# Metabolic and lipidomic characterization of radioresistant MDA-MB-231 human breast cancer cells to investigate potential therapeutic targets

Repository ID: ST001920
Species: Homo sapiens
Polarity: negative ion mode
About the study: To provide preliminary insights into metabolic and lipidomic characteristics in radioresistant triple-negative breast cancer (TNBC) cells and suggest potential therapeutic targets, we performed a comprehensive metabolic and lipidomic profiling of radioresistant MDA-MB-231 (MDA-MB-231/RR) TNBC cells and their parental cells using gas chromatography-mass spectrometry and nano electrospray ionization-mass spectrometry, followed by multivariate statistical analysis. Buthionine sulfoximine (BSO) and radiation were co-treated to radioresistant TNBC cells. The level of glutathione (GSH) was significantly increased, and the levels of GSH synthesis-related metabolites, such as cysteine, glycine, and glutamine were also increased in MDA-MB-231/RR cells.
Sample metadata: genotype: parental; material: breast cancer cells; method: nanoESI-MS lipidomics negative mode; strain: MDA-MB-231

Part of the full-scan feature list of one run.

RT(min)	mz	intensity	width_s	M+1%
0.58	536.0	7.3e3	12	-
0.59	560.8	6.9e3	5	-
0.59	565.2	9.6e3	2	-
0.59	610.0	6.7e3	6	-
0.59	584.9	1.3e4	9	-
0.60	594.2	1.2e4	3	-
0.60	887.6	7.0e3	7	-
0.60	585.4	8.8e3	1	-
0.60	536.1	6.9e3	5	-
0.60	584.2	9.3e3	9	-
0.61	788.4	1.1e4	14	-
0.61	885.6	9.0e3	5	59
0.61	584.9	1.2e4	10	-
0.62	786.4	1.2e4	16	-
0.62	535.3	9.3e3	3	-
0.62	563.7	7.3e3	2	-
0.62	566.1	7.5e3	5	-
0.62	760.2	9.1e3	3	-
0.62	586.9	8.3e3	13	60
0.62	536.5	7.1e3	3	-
0.63	559.2	7.5e3	7	-
0.63	562.5	7.5e3	1	-
0.63	536.0	7.3e3	11	-
0.64	787.0	9.8e3	23	-
0.64	561.2	7.5e3	6	-
0.65	587.2	6.9e3	3	-
0.65	534.6	7.7e3	3	-
0.65	561.8	8.7e3	6	-
0.65	563.8	8.7e3	2	-
0.65	586.0	7.6e3	8	-
0.66	564.4	1.1e4	5	-
0.66	585.7	8.1e3	5	-
0.66	537.1	1.4e4	8	-
0.66	760.3	9.0e3	5	-
0.66	787.0	7.1e3	6	-
0.66	565.9	7.1e3	4	-
0.67	585.0	1.3e4	5	-
0.67	785.5	8.1e3	3	-
0.68	535.3	1.0e4	2	-
0.68	584.5	1.2e4	4	-
